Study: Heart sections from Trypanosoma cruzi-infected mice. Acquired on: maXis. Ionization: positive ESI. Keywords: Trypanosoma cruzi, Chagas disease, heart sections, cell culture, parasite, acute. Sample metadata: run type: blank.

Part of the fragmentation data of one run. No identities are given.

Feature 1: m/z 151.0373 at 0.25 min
82.016: 233
86.995: 657
100.026: 272
105.005: 889
110.009: 81
118.037: 383
123.016: 999
124.017: 86
128.021: 289
146.032: 161

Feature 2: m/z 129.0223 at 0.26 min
82.015: 158
86.958: 118
86.994: 656
105.006: 943
106.004: 536
110.016: 100
110.975: 86
118.036: 364
123.017: 999
124.016: 538

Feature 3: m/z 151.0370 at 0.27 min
82.017: 383
86.994: 799
96.991: 163
100.026: 353
105.005: 999
106.006: 104
118.035: 529
123.015: 857
128.020: 471
146.032: 503

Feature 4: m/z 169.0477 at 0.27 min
82.017: 83
84.962: 999
85.966: 144
101.023: 76
102.971: 138
104.968: 117
105.006: 147
120.983: 140
121.035: 76
128.020: 126

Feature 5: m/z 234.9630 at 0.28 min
84.961: 999
102.971: 174
120.984: 177
140.915: 42
160.918: 42
178.969: 44
194.949: 61
216.952: 51
223.010: 61
234.965: 180

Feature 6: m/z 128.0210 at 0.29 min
86.994: 829
96.985: 66
100.027: 300
102.974: 75
103.977: 55
105.004: 943
118.037: 384
123.016: 999
124.014: 49
125.012: 46

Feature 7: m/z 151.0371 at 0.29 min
82.016: 233
86.994: 559
100.026: 399
105.005: 999
106.004: 88
110.010: 119
118.037: 524
123.015: 899
128.022: 208
146.032: 129

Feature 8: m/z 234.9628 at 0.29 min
81.075: 155
84.963: 999
102.971: 291
123.120: 369
136.999: 190
170.998: 179
176.940: 210
178.974: 175
194.949: 152
234.960: 358

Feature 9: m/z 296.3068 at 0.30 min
83.088: 507
84.083: 383
84.961: 685
140.144: 999
158.926: 209
176.941: 532
183.189: 190
194.948: 514
231.893: 171
296.305: 893

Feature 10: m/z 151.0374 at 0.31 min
82.016: 170
86.994: 347
100.026: 333
100.117: 114
105.005: 999
110.010: 111
118.039: 254
123.015: 564
128.020: 461
146.031: 197

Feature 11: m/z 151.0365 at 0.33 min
82.013: 381
86.994: 999
90.906: 140
100.025: 343
100.110: 100
105.004: 981
118.036: 511
123.015: 539
128.021: 519
146.032: 361

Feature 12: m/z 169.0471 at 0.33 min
84.961: 999
85.965: 212
86.997: 103
102.973: 288
105.004: 157
116.078: 111
120.981: 160
121.996: 119
135.053: 103
149.031: 136

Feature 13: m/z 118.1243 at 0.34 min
76.929: 60
85.912: 17
86.997: 37
88.077: 17
93.957: 25
95.977: 14
100.114: 574
105.006: 32
106.006: 19
118.124: 999

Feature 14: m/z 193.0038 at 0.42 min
84.962: 999
90.909: 155
100.996: 297
114.975: 150
146.999: 246
161.005: 155
164.958: 155
166.944: 169
173.164: 182
174.989: 552

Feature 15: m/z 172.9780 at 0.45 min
84.960: 999
90.904: 149
90.949: 135
102.971: 391
105.937: 187
128.951: 349
136.957: 183
141.957: 176
149.936: 138
169.047: 138

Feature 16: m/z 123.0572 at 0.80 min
74.979: 12
78.036: 51
78.993: 7
80.051: 605
81.056: 15
83.062: 10
96.045: 137
105.049: 14
106.032: 31
123.057: 999

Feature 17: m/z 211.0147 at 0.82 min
84.962: 999
87.048: 117
90.951: 348
102.973: 484
105.044: 239
108.960: 226
114.067: 123
116.969: 107
118.943: 253
118.971: 109

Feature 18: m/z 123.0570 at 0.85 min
78.036: 88
80.051: 891
91.958: 12
96.045: 283
105.044: 29
106.028: 15
107.036: 29
123.057: 999

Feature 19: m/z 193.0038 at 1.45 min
84.961: 999
99.009: 118
102.946: 106
102.974: 218
107.051: 312
120.986: 136
121.045: 133
135.046: 239
161.950: 115
183.019: 256

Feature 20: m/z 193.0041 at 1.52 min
84.962: 999
100.992: 397
102.000: 137
103.976: 271
107.054: 431
119.004: 172
132.973: 271
135.046: 202
137.009: 168
168.981: 172

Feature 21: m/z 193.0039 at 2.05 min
84.961: 863
90.949: 582
100.972: 231
104.965: 206
107.056: 206
109.047: 196
135.046: 999
146.990: 201
151.986: 211
153.964: 231

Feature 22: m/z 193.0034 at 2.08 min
74.977: 125
76.953: 122
84.961: 999
100.993: 109
105.030: 109
105.044: 119
107.052: 148
119.004: 244
123.963: 119
153.009: 116

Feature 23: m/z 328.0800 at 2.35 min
81.048: 58
106.054: 115
108.070: 272
134.049: 999
135.054: 81
149.073: 50
175.075: 165
200.072: 103
247.121: 797
248.124: 80

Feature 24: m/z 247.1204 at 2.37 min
79.058: 110
81.047: 96
91.044: 96
108.068: 565
109.077: 178
133.062: 105
134.050: 261
175.077: 325
182.934: 119
247.119: 999

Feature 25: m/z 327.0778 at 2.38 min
105.047: 43
106.054: 77
108.070: 220
134.050: 999
135.056: 82
147.081: 81
175.076: 223
247.120: 599
248.123: 55
327.082: 45

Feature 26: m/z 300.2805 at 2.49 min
81.073: 423
111.068: 224
140.145: 999
141.147: 192
209.156: 618
235.166: 776
259.161: 238
261.189: 199
275.199: 548
300.280: 447

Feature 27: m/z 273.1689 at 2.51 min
78.986: 156
91.056: 140
109.072: 160
110.914: 109
123.117: 312
141.098: 121
158.984: 144
184.959: 125
271.227: 148
273.171: 999

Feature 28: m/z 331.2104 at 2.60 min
84.960: 108
166.947: 252
168.969: 130
182.941: 105
184.958: 447
186.940: 127
202.971: 379
212.953: 311
329.183: 119
331.210: 999

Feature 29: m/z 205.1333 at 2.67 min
83.063: 115
102.976: 148
117.082: 122
134.099: 145
156.012: 135
178.120: 287
183.923: 115
184.032: 129
198.070: 165
205.133: 999

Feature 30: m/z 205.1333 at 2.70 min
84.941: 136
149.124: 140
154.965: 132
161.048: 98
163.138: 98
178.121: 187
205.135: 999

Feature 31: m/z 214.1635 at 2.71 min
77.008: 222
79.023: 999
93.034: 103
93.073: 152
95.017: 243
98.985: 107
100.063: 173
110.960: 123
117.079: 164
173.137: 226

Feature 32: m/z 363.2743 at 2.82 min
137.009: 216
149.073: 93
153.005: 189
155.021: 410
171.016: 999
173.011: 126
173.037: 89
197.085: 85
221.064: 93
251.145: 100

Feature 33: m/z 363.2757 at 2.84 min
94.033: 114
118.999: 121
137.011: 180
138.987: 155
139.027: 114
153.006: 271
155.020: 476
157.000: 415
171.016: 999
173.012: 133

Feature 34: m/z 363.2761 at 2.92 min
121.017: 145
137.011: 143
153.006: 301
155.022: 346
157.000: 226
171.016: 999
172.998: 69
173.013: 74
251.153: 102
363.281: 72

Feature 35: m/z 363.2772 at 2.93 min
118.995: 76
121.019: 67
137.010: 322
153.006: 115
155.021: 282
157.000: 156
171.015: 999
172.018: 89
173.011: 71
251.150: 79

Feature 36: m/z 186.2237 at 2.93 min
79.059: 135
113.966: 245
116.974: 999
117.981: 121
118.946: 117
120.967: 179
148.961: 139
164.059: 139
165.044: 176
168.007: 121

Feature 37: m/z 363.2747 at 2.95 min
75.028: 75
121.017: 234
137.011: 269
138.993: 83
153.005: 299
154.007: 91
155.021: 447
171.016: 999
172.014: 157
173.997: 100

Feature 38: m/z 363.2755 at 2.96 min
75.029: 181
93.040: 168
121.016: 200
122.998: 113
137.009: 395
153.008: 106
155.020: 797
156.999: 189
171.015: 999
172.995: 142

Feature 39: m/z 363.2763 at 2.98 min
75.030: 51
121.015: 95
137.012: 209
153.004: 149
155.023: 347
157.000: 193
171.016: 999
172.018: 74
172.994: 124
173.018: 64

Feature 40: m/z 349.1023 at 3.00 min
86.008: 214
132.946: 219
153.006: 210
166.951: 999
168.950: 336
184.958: 779
194.941: 521
202.974: 434
203.973: 200
310.811: 258

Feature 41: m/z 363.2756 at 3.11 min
137.009: 379
139.031: 197
153.007: 182
155.021: 318
159.003: 166
171.017: 999
172.014: 390
173.017: 265
251.152: 151
279.034: 151

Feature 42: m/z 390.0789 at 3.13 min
92.051: 758
108.045: 434
133.078: 262
185.085: 190
219.044: 285
220.052: 231
233.057: 483
235.078: 999
237.079: 370
390.078: 403

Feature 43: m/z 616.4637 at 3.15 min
101.079: 511
109.955: 558
110.075: 534
119.958: 639
299.914: 558
315.025: 511
320.200: 511
498.149: 999
501.370: 604
616.460: 651

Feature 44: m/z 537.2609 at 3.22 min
80.051: 72
91.056: 73
105.070: 44
107.088: 174
119.087: 496
120.091: 58
123.057: 999
124.057: 35
135.082: 208
415.210: 48

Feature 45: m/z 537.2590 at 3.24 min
80.051: 88
96.047: 50
105.073: 47
107.087: 307
119.087: 548
120.092: 55
123.057: 999
124.058: 91
135.083: 148
415.213: 74

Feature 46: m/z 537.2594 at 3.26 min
80.052: 209
107.088: 185
119.062: 31
119.088: 435
123.057: 999
124.045: 42
124.062: 45
135.082: 76
136.087: 31
143.008: 32

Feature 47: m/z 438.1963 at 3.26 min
86.099: 272
140.108: 292
151.991: 259
158.998: 272
191.985: 272
215.895: 233
270.882: 311
303.122: 409
436.466: 240
438.196: 999

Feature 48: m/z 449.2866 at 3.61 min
85.941: 88
114.932: 80
118.974: 105
119.951: 108
215.079: 90
225.945: 105
244.973: 90
308.813: 85
318.842: 108
449.287: 999

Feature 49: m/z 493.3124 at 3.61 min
153.993: 146
155.069: 134
160.976: 146
165.015: 146
175.053: 293
274.181: 159
278.081: 185
296.137: 172
361.994: 151
493.312: 999

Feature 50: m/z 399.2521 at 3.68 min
98.987: 999
101.099: 197
107.088: 186
116.996: 156
143.017: 189
199.074: 619
243.100: 137
299.162: 671
390.695: 129
399.257: 721

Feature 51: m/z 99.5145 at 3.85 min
74.939: 138
84.949: 81
88.006: 97
92.950: 235
97.011: 999
98.010: 97

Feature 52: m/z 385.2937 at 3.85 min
109.069: 106
115.962: 111
116.972: 127
184.077: 106
185.101: 108
225.045: 144
230.002: 111
254.913: 130
380.210: 119
385.290: 999

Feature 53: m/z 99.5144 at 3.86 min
87.010: 298
89.954: 223
92.951: 465
95.007: 199
97.011: 999

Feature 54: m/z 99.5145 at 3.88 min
74.938: 60
80.976: 140
87.008: 83
88.005: 251
93.957: 64
97.012: 999

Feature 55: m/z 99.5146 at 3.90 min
76.935: 85
87.009: 189
88.011: 129
92.950: 139
97.012: 999

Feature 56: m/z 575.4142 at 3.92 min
89.062: 35
125.007: 35
131.083: 32
272.135: 35
291.867: 40
349.155: 53
351.025: 34
402.759: 38
439.256: 31
575.413: 999

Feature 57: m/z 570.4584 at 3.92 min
88.955: 293
89.062: 999
114.027: 299
133.090: 748
174.992: 239
177.114: 341
205.933: 257
371.229: 437
405.759: 293
416.068: 281

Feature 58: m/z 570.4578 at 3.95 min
74.940: 270
85.109: 357
89.059: 674
133.068: 278
195.133: 333
207.015: 396
306.915: 278
371.231: 396
404.750: 341
570.459: 999

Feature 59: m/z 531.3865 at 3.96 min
112.911: 36
151.024: 36
179.892: 41
264.887: 39
267.046: 39
282.850: 36
338.835: 40
395.782: 39
470.387: 43
531.390: 999

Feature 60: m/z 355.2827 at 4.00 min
116.977: 115
118.986: 112
121.020: 85
137.140: 98
165.064: 115
191.019: 98
243.918: 104
277.806: 98
293.821: 87
355.282: 999

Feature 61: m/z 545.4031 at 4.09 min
109.064: 75
133.975: 86
189.159: 71
190.956: 73
254.152: 73
263.024: 102
273.919: 88
277.978: 84
285.824: 64
545.404: 999

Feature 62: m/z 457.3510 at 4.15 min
87.044: 135
102.971: 114
112.955: 108
138.990: 101
170.012: 131
197.938: 145
239.059: 98
264.275: 114
329.852: 124
457.354: 999

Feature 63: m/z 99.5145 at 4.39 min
83.087: 164
88.003: 129
92.950: 347
97.012: 999
98.007: 125

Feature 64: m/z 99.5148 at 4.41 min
74.941: 558
88.008: 999
97.011: 873
97.046: 126
98.009: 347

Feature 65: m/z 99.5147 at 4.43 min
74.938: 49
88.005: 63
89.005: 103
92.950: 109
97.012: 999
98.013: 106

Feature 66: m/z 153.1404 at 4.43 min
83.064: 141
102.951: 141
110.093: 100
112.039: 160
116.960: 104
116.975: 160
130.946: 52
153.141: 999

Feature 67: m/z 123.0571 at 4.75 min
78.037: 34
80.052: 999
83.061: 31
95.065: 73
96.046: 57
105.047: 32
106.035: 59
107.071: 22
123.059: 878

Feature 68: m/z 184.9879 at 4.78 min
84.046: 89
93.960: 74
103.959: 126
104.957: 114
109.100: 62
112.072: 62
113.948: 57
115.950: 94
116.974: 999
117.984: 374

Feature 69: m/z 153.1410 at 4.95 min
82.053: 34
97.087: 59
110.066: 84
111.086: 74
123.092: 103
125.081: 104
137.105: 49
138.122: 65
153.141: 999

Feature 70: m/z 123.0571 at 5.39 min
78.036: 99
80.051: 999
81.055: 38
83.061: 47
96.048: 115
98.953: 47
105.046: 32
106.030: 37
108.072: 40
123.057: 848

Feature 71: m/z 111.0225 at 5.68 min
80.001: 177
88.005: 287
97.011: 511
97.069: 104
98.009: 120
100.951: 110
106.017: 999

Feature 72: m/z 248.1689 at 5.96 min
107.063: 154
123.081: 87
124.089: 999
125.092: 154
136.063: 90
148.086: 470
158.988: 118
165.111: 87
189.115: 82
206.137: 87

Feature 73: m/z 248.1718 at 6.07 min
83.063: 137
95.089: 46
107.062: 166
124.089: 999
124.130: 49
125.094: 48
148.087: 277
149.080: 57
165.115: 214
206.142: 48

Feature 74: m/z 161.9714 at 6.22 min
102.958: 133
108.980: 113
116.975: 999
117.979: 265
118.968: 291
126.971: 107
132.967: 178
133.978: 126
134.070: 133
146.070: 116

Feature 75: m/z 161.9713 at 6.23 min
92.954: 121
96.941: 121
102.954: 176
104.953: 133
115.964: 106
116.973: 999
117.982: 166
118.949: 115
126.971: 136
156.964: 106

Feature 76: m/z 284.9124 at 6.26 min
74.939: 355
92.951: 793
115.969: 322
116.973: 580
210.891: 299
228.896: 501
230.892: 348
238.879: 303
246.906: 999
248.901: 333

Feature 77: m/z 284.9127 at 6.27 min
74.940: 450
92.950: 769
115.964: 364
116.972: 436
133.977: 999
210.885: 625
211.886: 261
228.896: 876
233.901: 237
238.880: 433

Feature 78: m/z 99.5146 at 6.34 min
74.939: 143
75.003: 166
85.003: 163
90.086: 149
90.951: 153
92.947: 40
94.008: 113
96.012: 365
97.011: 999
98.011: 120

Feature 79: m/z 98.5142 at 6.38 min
74.999: 164
78.000: 193
84.005: 748
87.005: 999
89.991: 169
90.951: 468
91.950: 130
92.951: 135
93.010: 536
96.010: 265

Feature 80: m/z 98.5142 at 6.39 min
74.977: 111
78.999: 118
84.004: 216
86.008: 161
87.003: 461
89.951: 111
90.949: 492
93.007: 136
96.011: 999
97.011: 387

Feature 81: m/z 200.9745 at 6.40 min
90.950: 999
108.964: 404
114.953: 217
125.963: 601
132.962: 415
133.968: 197
135.947: 231
141.962: 224
153.958: 387
176.975: 200

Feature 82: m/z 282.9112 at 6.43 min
90.949: 691
108.961: 326
116.974: 217
131.977: 214
190.874: 257
208.883: 566
226.894: 999
231.902: 390
236.884: 497
259.894: 255

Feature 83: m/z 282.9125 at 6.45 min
90.951: 999
108.959: 426
190.873: 302
208.885: 783
209.896: 279
224.877: 195
226.895: 555
231.903: 195
236.881: 202
241.885: 245

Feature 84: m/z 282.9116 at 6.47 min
90.950: 999
100.942: 256
190.876: 838
208.886: 681
209.893: 341
210.897: 348
225.892: 383
226.894: 823
231.901: 547
236.885: 337

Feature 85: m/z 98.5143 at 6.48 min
74.999: 152
84.005: 278
87.006: 614
89.941: 107
90.951: 403
93.010: 133
94.011: 229
95.013: 111
96.011: 999
97.010: 130

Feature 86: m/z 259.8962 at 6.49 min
76.936: 234
90.949: 388
119.852: 239
132.972: 293
133.986: 293
217.875: 184
225.889: 999
226.894: 646
231.909: 283
244.913: 204

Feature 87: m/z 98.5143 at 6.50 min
75.001: 426
84.005: 594
86.007: 142
87.006: 792
88.008: 198
89.942: 125
90.951: 999
93.011: 185
94.012: 172
96.011: 745

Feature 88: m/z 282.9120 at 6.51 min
88.955: 207
90.949: 999
113.967: 320
190.878: 613
208.886: 682
210.897: 242
224.896: 182
226.893: 698
228.906: 302
236.881: 358

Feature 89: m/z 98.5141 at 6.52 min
74.999: 77
84.005: 293
86.010: 63
87.006: 738
88.008: 71
90.950: 377
93.009: 146
95.015: 118
96.011: 999

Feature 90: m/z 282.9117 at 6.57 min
90.951: 901
108.960: 338
113.965: 668
126.969: 312
190.876: 509
208.886: 741
209.891: 312
210.903: 378
226.894: 999
259.899: 280

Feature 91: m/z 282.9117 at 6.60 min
90.949: 746
100.947: 193
108.962: 528
133.976: 196
190.870: 289
208.884: 803
224.876: 225
226.895: 999
236.883: 310
259.895: 221

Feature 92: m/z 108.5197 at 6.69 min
79.937: 110
84.004: 101
86.008: 354
87.007: 999
88.004: 128
93.011: 232
93.059: 104
95.014: 247
96.011: 467
104.013: 95

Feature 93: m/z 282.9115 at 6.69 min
90.949: 570
113.963: 259
127.888: 166
207.881: 145
208.887: 999
213.891: 152
215.905: 149
226.894: 391
236.878: 387
259.894: 211

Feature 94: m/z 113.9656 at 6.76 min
89.953: 13
90.949: 999
100.945: 173
108.013: 14
108.960: 390
113.967: 20

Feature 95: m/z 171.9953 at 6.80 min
88.955: 247
90.951: 325
107.955: 419
112.956: 345
125.964: 621
126.928: 160
128.963: 164
130.967: 769
133.971: 201
148.978: 999

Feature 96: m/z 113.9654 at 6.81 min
89.953: 20
90.950: 999
91.948: 13
92.953: 12
100.945: 139
101.946: 19
107.964: 15
108.960: 450
113.966: 53

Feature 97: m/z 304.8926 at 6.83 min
180.890: 728
195.875: 343
197.891: 584
198.899: 631
208.885: 322
213.888: 999
215.903: 812
226.894: 564
231.898: 371
253.881: 357

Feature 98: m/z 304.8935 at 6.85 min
111.869: 338
162.878: 239
179.885: 320
180.888: 535
195.875: 290
197.893: 290
198.900: 687
213.891: 454
215.904: 999
226.896: 741

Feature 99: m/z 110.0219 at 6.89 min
78.001: 27
86.009: 45
87.007: 771
90.950: 133
95.013: 45
96.012: 999
97.012: 46
99.949: 68
105.017: 106
106.018: 59

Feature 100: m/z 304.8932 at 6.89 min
177.864: 731
180.890: 831
195.877: 456
197.892: 639
198.900: 943
208.884: 627
213.888: 999
215.904: 587
226.895: 663
253.883: 739

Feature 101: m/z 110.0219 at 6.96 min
84.005: 48
86.009: 56
87.006: 769
90.950: 89
95.013: 42
96.011: 999
97.012: 57
99.952: 120
105.016: 161
106.016: 31

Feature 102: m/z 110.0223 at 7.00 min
84.006: 29
86.009: 53
87.006: 556
90.949: 53
96.012: 999
99.949: 92
100.945: 27
101.023: 24
105.016: 87
106.015: 32

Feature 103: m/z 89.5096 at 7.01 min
74.999: 182
78.000: 188
84.005: 850
86.008: 248
86.967: 182
87.006: 999
87.046: 276
87.108: 72

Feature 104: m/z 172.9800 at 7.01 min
90.908: 229
90.951: 311
99.003: 232
107.952: 570
122.020: 264
125.964: 999
126.927: 250
130.968: 206
131.977: 303
150.016: 326

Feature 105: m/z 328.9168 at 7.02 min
180.892: 176
184.955: 186
190.872: 121
196.884: 107
198.901: 249
208.885: 289
215.901: 137
224.903: 135
226.895: 999
254.892: 154
